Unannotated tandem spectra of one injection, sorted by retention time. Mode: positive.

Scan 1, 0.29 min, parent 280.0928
86.0827 4 / 86.0963 4 / 95.0637 7 / 103.0579 6 / 104.1065 24 /
118.0888 10 / 120.9690 4 / 128.0475 4 / 132.0746 5 / 147.0837 7 /
147.1140 4 / 150.0612 6 / 150.0784 4 / 154.0270 4 / 154.0623 7 /
155.0472 6 / 155.0841 5 / 170.0327 4 / 201.1299 6 / 205.0118 4 /
220.9798 5 / 221.0217 90 / 222.0208 7 / 234.9956 4 / 235.0191 6 /
237.0881 5 / 245.0304 4 / 245.1885 2 / 261.1458 6 / 262.0676 6 /
278.0257 6 / 278.1001 4 / 280.0915 100

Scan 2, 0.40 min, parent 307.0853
76.0196 9 / 76.0386 26 / 84.0457 45 / 92.0227 9 / 97.0279 13 /
130.0519 100 / 131.9954 8 / 133.0502 9 / 137.0427 26 / 142.0474 12 /
148.0799 9 / 162.0204 11 / 165.0547 10 / 177.0337 43 / 179.0479 48 /
189.0284 10 / 199.0723 16 / 205.0061 8 / 209.0426 21 / 231.0446 49 /
234.0491 10 / 235.0226 13 / 237.0305 18 / 237.0866 9 / 243.0599 9 /
244.0499 10 / 255.0436 9 / 257.0763 17 / 263.9803 9 / 270.0622 9 /
276.0662 21 / 298.0565 9 / 298.0761 11 / 304.9363 10 / 305.0463 9 /
305.2501 9

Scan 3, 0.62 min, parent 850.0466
137.0366 3 / 173.9893 3 / 179.0518 4 / 236.9555 3 / 239.7998 3 /
246.9207 5 / 248.9357 5 / 269.9387 3 / 282.0080 4 / 299.9301 3 /
329.9182 3 / 358.1291 6 / 359.9316 3 / 363.0825 3 / 368.9591 3 /
388.8612 6 / 396.0197 3 / 429.9614 3 / 463.1727 5 / 471.9606 7 /
480.9977 3 / 543.9644 5 / 563.9637 4 / 581.1573 4 / 584.9543 3 /
651.1100 5 / 675.9905 7 / 695.9753 7 / 706.4974 5 / 741.0366 4 /
807.9258 5 / 808.0035 100 / 809.0016 21 / 809.6370 3 / 810.0407 3 /
850.0586 36

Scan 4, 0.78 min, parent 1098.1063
159.0277 4 / 160.0771 100 / 161.0802 12 / 177.1032 88 / 178.1069 10 /
393.8827 2 / 493.4230 2 / 540.4664 2 / 542.0656 3 / 559.1520 2 /
559.1763 3 / 587.9943 2 / 679.5745 2 / 716.9440 2 / 719.0654 3 /
731.1835 2 / 815.0743 2 / 870.5553 2 / 919.8230 2 / 975.0770 3 /
977.0945 3 / 1006.0383 4 / 1011.1379 2

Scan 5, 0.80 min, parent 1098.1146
137.0346 4 / 143.0771 4 / 149.0157 4 / 159.0265 2 / 160.0764 72 /
161.0776 10 / 162.0825 3 / 175.0490 8 / 177.0480 2 / 177.1028 100 /
178.1038 14 / 179.1149 4 / 279.0975 4 / 291.0681 13 / 292.0628 3 /
442.0046 4 / 539.9941 4 / 559.1743 3 / 563.4473 2 / 635.6060 3 /
642.7744 3 / 665.0978 3 / 721.0793 2 / 728.9633 3 / 832.5946 3 /
897.0708 3 / 921.9304 3 / 943.9963 4 / 1049.8552 2

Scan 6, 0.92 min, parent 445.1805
136.0568 7 / 137.0455 100 / 138.0475 5 / 160.0779 46 / 161.0752 6 /
177.0991 16 / 178.1076 15 / 182.0066 4 / 211.0139 7 / 220.9964 7 /
231.8649 4 / 236.9889 4 / 239.0131 10 / 266.0314 5 / 269.0904 39 /
270.0947 5 / 298.0879 6 / 311.0263 8 / 358.9425 6 / 416.0758 7 /
421.1017 5 / 442.0992 4

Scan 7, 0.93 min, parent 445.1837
115.0548 7 / 128.9899 7 / 131.0505 6 / 132.0778 11 / 137.0478 83 /
138.9851 5 / 159.0308 8 / 160.0764 100 / 161.0786 10 / 177.1025 26 /
179.0620 7 / 180.9276 6 / 185.0455 6 / 193.0052 10 / 211.0189 5 /
229.0253 18 / 237.0387 8 / 269.0791 21 / 353.0356 6 / 361.3809 6 /
371.0553 20 / 386.0766 5 / 416.1099 5 / 443.2720 6

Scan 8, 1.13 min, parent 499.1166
115.0388 12 / 120.0829 10 / 130.0475 10 / 131.0538 11 / 136.9775 13 /
148.0417 12 / 153.0594 11 / 160.0704 11 / 162.0265 10 / 175.0289 13 /
177.0351 30 / 178.0334 10 / 184.0547 8 / 192.0297 69 / 193.0267 14 /
194.0479 36 / 195.0597 11 / 219.0000 11 / 231.0448 21 / 232.0398 8 /
259.0118 9 / 267.0388 9 / 281.8734 11 / 283.9073 9 / 298.0566 16 /
303.0871 11 / 319.1888 9 / 370.0775 53 / 371.0835 17 / 372.0607 11 /
420.0019 11 / 424.0802 17 / 426.0927 12 / 436.1036 11 / 455.0949 11 /
499.1149 100

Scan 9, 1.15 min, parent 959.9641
79.8761 8 / 161.0651 8 / 242.0551 8 / 250.9189 10 / 250.9855 12 /
268.0015 7 / 282.1389 8 / 321.9214 10 / 345.3959 12 / 351.0436 6 /
403.9634 12 / 427.9558 11 / 440.8922 6 / 456.4496 15 / 528.8373 10 /
540.9879 7 / 556.8799 8 / 571.0323 7 / 643.1664 6 / 672.8168 8 /
674.5552 7 / 677.9614 11 / 677.9991 8 / 719.9338 10 / 739.8373 9 /
751.0402 7 / 839.9540 7 / 870.9335 11 / 882.8815 10 / 901.0660 8 /
901.9745 7 / 903.2805 8 / 921.7288 6 / 922.0203 37 / 957.9744 9 /
959.9628 100

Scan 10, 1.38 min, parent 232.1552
85.0290 27 / 86.0274 10 / 128.9258 9 / 144.1009 9 / 145.0421 6 /
161.0125 4 / 163.0252 7 / 173.0852 5 / 175.0299 3 / 176.0025 7 /
212.9909 10 / 232.1580 100

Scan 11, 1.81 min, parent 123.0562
122.0193 21 / 123.0086 8 / 123.0372 19 / 123.0562 100

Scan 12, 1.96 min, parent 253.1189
120.0802 31 / 130.0529 10 / 142.0692 9 / 162.0932 9 / 166.0874 68 /
167.0941 8 / 181.0342 8 / 188.9860 7 / 195.1441 11 / 207.1110 9 /
209.0190 7 / 221.0353 7 / 235.1102 9 / 236.9214 7 / 253.1175 100

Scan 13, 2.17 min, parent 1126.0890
159.0991 3 / 170.0596 3 / 188.0697 59 / 189.0749 9 / 205.0694 11 /
205.0978 100 / 206.1000 16 / 227.0743 3 / 257.0648 3 / 266.0807 3 /
274.0835 3 / 299.0031 3 / 354.2350 3 / 462.7109 3 / 543.4432 4 /
559.9133 3 / 648.7139 4 / 654.0753 4 / 669.5913 4 / 685.0278 4 /
700.6782 3 / 742.8760 3 / 789.7252 3 / 796.4559 5 / 820.2231 3 /
820.2775 3 / 873.2455 3 / 920.1394 3 / 921.8943 4 / 922.0020 40 /
922.9231 4 / 923.0132 9 / 955.3544 3 / 963.0261 4 / 992.0504 3 /
1000.0613 4

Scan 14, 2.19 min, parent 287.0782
86.0999 10 / 93.0609 8 / 97.0277 18 / 98.0343 6 / 112.0499 100 /
113.0525 14 / 130.0708 15 / 136.0621 76 / 137.0635 8 / 140.9168 6 /
152.0401 6 / 157.1327 7 / 167.0251 6 / 181.0225 8 / 190.8872 6 /
190.9111 8 / 216.0238 8 / 232.0836 6 / 242.0007 5 / 242.9894 7 /
258.0347 6 / 266.8369 6 / 270.2094 6 / 271.9153 7 / 272.0226 7

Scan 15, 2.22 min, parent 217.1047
81.9702 12 / 147.0001 7 / 177.2308 12 / 192.9591 7 / 193.0033 7 /
207.0513 7 / 217.1065 100

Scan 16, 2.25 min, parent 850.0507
191.0138 5 / 210.9165 5 / 217.0777 5 / 227.9344 5 / 235.9680 5 /
242.0260 5 / 245.9433 6 / 250.0661 5 / 289.0207 7 / 297.9302 6 /
298.9172 9 / 299.9277 4 / 319.9297 5 / 350.9278 5 / 356.1240 4 /
452.9456 4 / 463.8879 5 / 522.9961 4 / 526.9561 4 / 528.9879 5 /
563.9714 4 / 583.9915 12 / 603.9720 6 / 616.4269 6 / 650.3099 6 /
655.9998 5 / 675.9307 4 / 675.9957 5 / 676.9611 5 / 705.9837 5 /
743.4908 7 / 807.7997 8 / 808.0000 100 / 808.1318 6 / 809.0020 20 /
850.0496 39

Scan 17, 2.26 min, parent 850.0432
80.9491 4 / 165.9438 4 / 188.0651 4 / 227.0784 4 / 247.9332 5 /
328.9595 6 / 396.4130 4 / 452.9399 8 / 463.0875 8 / 466.2099 4 /
523.9464 6 / 539.2313 4 / 541.9587 7 / 543.9808 8 / 545.0513 7 /
554.9872 5 / 563.9598 5 / 629.0220 5 / 644.0292 7 / 646.9694 4 /
655.9685 9 / 657.0702 5 / 675.9416 10 / 676.0032 13 / 696.9932 5 /
720.1082 5 / 722.3979 7 / 724.7938 5 / 731.9935 7 / 741.4271 4 /
742.0374 5 / 807.9993 100 / 809.0032 27 / 810.0490 4 / 834.0931 4 /
850.0385 42

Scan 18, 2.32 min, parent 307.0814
97.0235 11 / 109.0516 10 / 112.0950 9 / 135.0329 16 / 136.0616 59 /
152.0573 100 / 154.0453 9 / 164.1000 10 / 168.1236 11 / 177.0332 7 /
180.9529 8 / 200.0730 10 / 203.1053 5 / 207.0823 9 / 212.0777 9 /
250.0896 7 / 265.0339 9 / 279.0775 6 / 289.1081 9 / 295.1535 6 /
305.1971 6 / 305.2451 10

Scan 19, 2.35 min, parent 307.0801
91.0694 3 / 97.0293 17 / 114.9994 2 / 130.0534 2 / 132.0763 3 /
135.0301 9 / 136.0626 56 / 137.0767 2 / 148.1148 2 / 151.0725 2 /
152.0578 100 / 153.0543 10 / 154.0546 2 / 159.0234 3 / 175.1190 2 /
188.0778 2 / 225.0599 2 / 231.0582 2 / 247.1380 2 / 248.1572 2 /
265.9966 3 / 266.2272 3 / 289.7375 2 / 305.2434 3

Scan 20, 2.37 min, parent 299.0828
97.0263 16 / 119.0350 11 / 127.0947 8 / 136.0390 3 / 136.0631 100 /
137.0657 12 / 164.9855 5 / 167.1469 7 / 192.0220 4 / 213.1627 4 /
245.0632 6 / 259.1565 4 / 263.1565 4 / 270.0017 7 / 273.1665 4 /
275.2530 5 / 279.2334 4 / 280.2439 5 / 297.0929 5 / 297.1392 6 /
297.2020 4 / 297.2306 3 / 299.0842 16

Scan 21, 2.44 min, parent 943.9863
136.0629 7 / 137.0625 7 / 174.0435 12 / 183.0405 9 / 185.0893 9 /
252.0758 6 / 273.1307 8 / 348.0754 11 / 373.9774 7 / 432.9646 7 /
438.1349 12 / 447.9959 7 / 448.1810 13 / 479.0526 10 / 548.6299 8 /
607.9203 8 / 619.8035 7 / 646.9001 8 / 650.9990 7 / 652.0098 9 /
655.0508 7 / 656.0954 11 / 661.8077 6 / 674.5151 14 / 708.5699 10 /
712.9857 8 / 718.2256 12 / 727.9309 6 / 742.7344 10 / 832.3461 7 /
901.9839 6 / 921.9996 8 / 922.4798 7 / 940.9804 8 / 941.1095 10 /
943.9885 100

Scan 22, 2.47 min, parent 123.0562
97.0102 9 / 97.0265 12 / 113.9592 9 / 123.0553 100

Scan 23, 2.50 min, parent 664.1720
129.1071 10 / 136.0591 10 / 152.0564 14 / 157.1074 8 / 177.0347 13 /
198.0696 11 / 199.0404 7 / 210.0956 9 / 227.1357 9 / 231.0450 8 /
260.0550 7 / 260.1148 8 / 261.1133 9 / 263.1605 7 / 293.1082 11 /
307.0531 8 / 312.0461 10 / 357.0868 7 / 380.1151 8 / 388.8655 8 /
435.1410 7 / 437.1638 29 / 438.1518 13 / 445.9716 10 / 490.0390 8 /
536.1313 10 / 548.1865 13 / 566.1936 31 / 567.1996 16 / 589.5024 9 /
619.3831 8 / 648.1498 7 / 660.6993 12 / 662.3195 7 / 662.6346 8 /
664.1714 100

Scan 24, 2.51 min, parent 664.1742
98.0631 6 / 110.0125 7 / 136.0631 9 / 146.0294 6 / 177.0342 18 /
185.0360 7 / 227.1311 6 / 231.0667 7 / 231.1356 6 / 241.0860 7 /
241.9459 6 / 275.0996 12 / 284.1255 6 / 288.0636 7 / 293.0934 6 /
298.0204 6 / 334.1352 8 / 357.0836 9 / 358.1378 7 / 414.0733 6 /
421.0569 7 / 433.1059 6 / 436.9773 8 / 437.1521 23 / 438.1577 6 /
438.6692 10 / 491.1530 8 / 509.7022 6 / 535.1046 9 / 535.1527 8 /
566.2010 36 / 567.2080 21 / 591.7982 16 / 601.1624 6 / 630.1439 6 /
664.1716 100

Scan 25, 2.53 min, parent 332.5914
84.0457 59 / 84.0822 24 / 86.0983 100 / 114.0906 24 / 129.1093 21 /
130.0346 23 / 130.0518 89 / 142.0525 24 / 142.0839 31 / 149.0624 72 /
155.0222 22 / 164.0244 27 / 183.1123 26 / 184.0971 23 / 198.1127 25 /
199.1820 37 / 204.0854 30 / 219.1115 18 / 220.1422 26 / 227.1744 65 /
232.9813 19 / 243.0614 33 / 244.1256 18 / 246.0683 33 / 252.0856 58 /
259.1145 32 / 261.1219 31 / 284.0733 20 / 284.1035 51 / 290.0620 24 /
291.9937 24 / 292.0926 50 / 297.8095 24 / 313.0874 25 / 321.9961 24 /
322.1361 24

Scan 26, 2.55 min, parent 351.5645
76.0419 39 / 84.0471 36 / 114.0611 29 / 130.0504 36 / 136.9316 63 /
150.0022 35 / 156.1497 33 / 181.0616 37 / 196.0477 35 / 206.0163 35 /
209.1061 26 / 215.0489 32 / 222.9449 27 / 222.9930 27 / 224.0418 48 /
233.0379 41 / 239.0027 26 / 247.0834 27 / 251.0285 26 / 252.0354 28 /
256.0514 28 / 260.9312 28 / 265.0350 32 / 266.0210 35 / 274.0721 37 /
280.0647 100 / 283.0984 59 / 287.0453 61 / 291.7595 26 / 314.0451 55 /
320.0601 41 / 328.1946 26 / 333.3008 37 / 337.8167 35 / 340.6578 29 /
350.0298 55

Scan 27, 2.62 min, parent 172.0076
102.9768 6 / 111.0431 5 / 111.9814 3 / 113.0581 7 / 125.9887 12 /
143.9753 7 / 149.9902 5 / 153.0531 5 / 153.9938 5 / 155.1100 8 /
172.0070 100

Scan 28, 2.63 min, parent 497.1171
114.0420 3 / 130.0519 5 / 136.0315 4 / 136.0623 100 / 137.0661 7 /
151.0337 4 / 159.0556 5 / 172.0126 4 / 177.0336 11 / 184.0988 3 /
185.0502 5 / 190.0539 4 / 191.0376 3 / 195.1182 3 / 231.0446 5 /
231.1315 3 / 245.1017 3 / 261.1320 6 / 348.0701 51 / 350.0782 3 /
375.0161 4 / 404.3502 4 / 419.1044 4 / 428.0414 47 / 429.0327 6 /
433.7419 4 / 437.1540 12 / 439.1656 5 / 447.1755 3 / 457.7140 4 /
464.1206 13 / 465.1216 4 / 490.5875 3 / 494.2595 4 / 494.5261 4 /
497.1169 72

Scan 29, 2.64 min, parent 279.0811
85.0320 8 / 86.0061 14 / 88.0427 11 / 100.0269 11 / 105.9927 8 /
120.0806 9 / 127.0371 8 / 129.0671 6 / 131.9935 15 / 132.0123 77 /
134.0601 17 / 146.0356 10 / 146.0590 24 / 147.0680 6 / 148.0754 100 /
149.0810 14 / 158.0106 7 / 159.0762 6 / 161.0772 7 / 163.0235 6 /
172.0208 6 / 174.0775 17 / 186.0697 6 / 189.9747 11 / 190.0355 44 /
191.0352 11 / 192.0557 13 / 192.1619 7 / 205.0898 6 / 215.0819 7 /
216.0669 8 / 228.1589 10 / 231.1197 7 / 241.1297 10 / 275.0528 6 /
279.0769 66

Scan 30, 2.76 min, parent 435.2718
84.0814 9 / 101.0707 8 / 112.0866 6 / 140.0769 7 / 148.0611 6 /
155.0836 10 / 156.0772 5 / 172.0078 6 / 175.1031 6 / 191.0786 5 /
196.0593 6 / 201.1242 6 / 205.1273 7 / 229.1197 5 / 234.1298 5 /
237.1271 6 / 254.1641 12 / 270.1065 5 / 275.1656 6 / 282.6910 6 /
283.1729 6 / 322.0613 6 / 323.1474 6 / 329.9756 6 / 345.2034 6 /
348.0846 6 / 361.1857 6 / 364.0760 7 / 369.1060 5 / 382.7534 5 /
405.4395 6 / 432.8989 7 / 433.1582 11 / 433.2164 9 / 433.2551 8 /
435.2722 100

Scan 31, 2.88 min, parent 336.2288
86.0375 5 / 100.0744 6 / 124.0837 5 / 133.0222 5 / 174.0533 5 /
176.0415 4 / 206.1184 71 / 207.1184 4 / 220.0247 4 / 238.0397 12 /
247.2126 4 / 252.1375 4 / 252.1792 4 / 256.1143 5 / 263.9980 4 /
264.0220 5 / 282.0294 3 / 283.0446 5 / 283.1054 6 / 288.9971 6 /
290.8391 4 / 291.2202 4 / 300.0404 4 / 301.0391 5 / 310.1458 7 /
320.1959 7 / 325.1618 7 / 334.1923 8 / 336.2291 100

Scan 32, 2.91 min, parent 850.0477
135.0802 4 / 185.9493 3 / 267.9137 3 / 271.9231 4 / 330.0554 4 /
346.9835 4 / 359.9497 5 / 428.9450 4 / 436.9453 4 / 451.9569 13 /
453.1634 4 / 471.6874 4 / 477.0548 5 / 482.9905 3 / 563.9355 4 /
563.9650 6 / 593.2341 4 / 600.9879 4 / 605.6434 4 / 635.9663 5 /
665.2518 3 / 673.3798 4 / 675.9750 10 / 677.0085 4 / 695.0361 4 /
695.9866 5 / 696.2499 4 / 699.9916 5 / 702.2224 6 / 739.3732 4 /
768.8942 4 / 769.5278 4 / 807.9978 100 / 808.1737 4 / 809.0046 22 /
850.0458 43

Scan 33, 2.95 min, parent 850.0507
229.9207 5 / 236.9627 4 / 246.9303 7 / 248.9102 7 / 262.0463 4 /
304.9201 5 / 319.9303 5 / 329.9758 5 / 331.9532 5 / 359.9440 6 /
401.1741 5 / 414.4363 5 / 451.9589 5 / 515.8995 4 / 543.9638 5 /
559.5766 6 / 567.6969 4 / 578.1968 5 / 605.3017 5 / 609.5115 7 /
621.5841 4 / 631.9739 5 / 655.9793 7 / 675.9818 17 / 695.9831 5 /
697.0326 5 / 697.8563 4 / 700.9005 4 / 724.9817 9 / 727.0193 5 /
807.9996 100 / 808.9910 34 / 823.5767 5 / 847.0353 5 / 847.2665 4 /
850.0508 37

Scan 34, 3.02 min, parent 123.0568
80.0521 7 / 95.0621 9 / 121.0323 10 / 123.0554 100

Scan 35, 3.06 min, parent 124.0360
123.0230 5 / 123.0555 100 / 124.0180 8 / 124.0420 10 / 124.0558 12

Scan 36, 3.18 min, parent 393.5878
84.0429 6 / 122.9922 6 / 130.1116 9 / 131.0456 7 / 135.0601 5 /
136.0635 100 / 159.1013 8 / 168.0667 5 / 172.0908 6 / 174.0089 5 /
184.0892 8 / 191.1206 6 / 192.1111 5 / 197.0932 5 / 199.1289 5 /
204.0635 6 / 206.0898 5 / 208.9287 6 / 216.0831 6 / 224.1202 8 /
245.0657 6 / 254.1266 6 / 287.1402 8 / 298.0139 5 / 299.2107 5 /
306.9512 5 / 312.6595 7 / 330.0591 8 / 341.1190 6 / 348.0724 32 /
359.1313 6 / 374.1713 6 / 379.1357 6 / 387.6755 6 / 391.2217 8 /
391.7027 6

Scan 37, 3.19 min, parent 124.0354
106.9258 41 / 124.0394 100

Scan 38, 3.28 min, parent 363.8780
84.0436 27 / 86.0976 71 / 106.0533 56 / 115.0864 53 / 129.1049 26 /
136.0773 100 / 136.9327 28 / 137.0501 44 / 138.1295 35 / 147.0464 51 /
165.1016 29 / 187.1115 30 / 197.1046 37 / 199.0864 29 / 219.1345 27 /
254.1630 26 / 267.1370 26 / 279.8509 34 / 281.8465 32 / 282.1756 65 /
284.1868 32 / 298.6751 37 / 312.6799 28 / 313.7122 27 / 314.1873 27 /
319.8672 33 / 350.1913 46 / 355.2409 41 / 360.2077 28 / 361.6981 30 /
361.8772 42

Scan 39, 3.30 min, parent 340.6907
76.0408 4 / 84.0811 3 / 111.0465 4 / 112.0885 3 / 116.0696 4 /
120.0821 31 / 121.0821 6 / 166.0927 8 / 167.0936 3 / 173.1289 32 /
179.0456 4 / 179.1317 5 / 180.1033 3 / 183.1242 4 / 185.1026 5 /
201.1183 8 / 229.0217 4 / 239.1506 17 / 244.1555 4 / 253.1178 5 /
284.1677 3 / 294.9237 3 / 296.1734 7 / 298.1548 4 / 303.1770 4 /
315.1528 4 / 317.6996 5 / 330.2028 5 / 330.9707 4 / 331.6848 11 /
332.1829 5 / 333.1866 4 / 339.1489 4 / 340.6904 100

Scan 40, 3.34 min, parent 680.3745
115.0868 7 / 129.1038 13 / 166.0552 7 / 168.0679 14 / 168.1033 11 /
173.1297 20 / 186.0663 7 / 195.1141 17 / 231.0934 13 / 247.1200 9 /
304.1546 9 / 323.1018 9 / 342.0899 7 / 445.1396 8 / 451.1985 7 /
464.7105 7 / 473.2275 7 / 484.2856 8 / 500.2328 9 / 524.8212 8 /
563.1291 7 / 564.9431 8 / 575.9571 8 / 601.7801 8 / 613.2259 10 /
619.2208 10 / 642.6408 9 / 643.2996 8 / 659.9346 7 / 674.4531 8 /
677.0850 22 / 677.3594 12 / 678.2715 9 / 678.4994 11 / 678.8233 11 /
680.3754 100

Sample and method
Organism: Mus musculus
Instrument: Bruker impact HD (Q-TOF)
Preparation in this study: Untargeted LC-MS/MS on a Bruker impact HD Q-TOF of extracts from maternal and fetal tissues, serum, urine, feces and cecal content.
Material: colon
Time: embryonic day 17.5
Title: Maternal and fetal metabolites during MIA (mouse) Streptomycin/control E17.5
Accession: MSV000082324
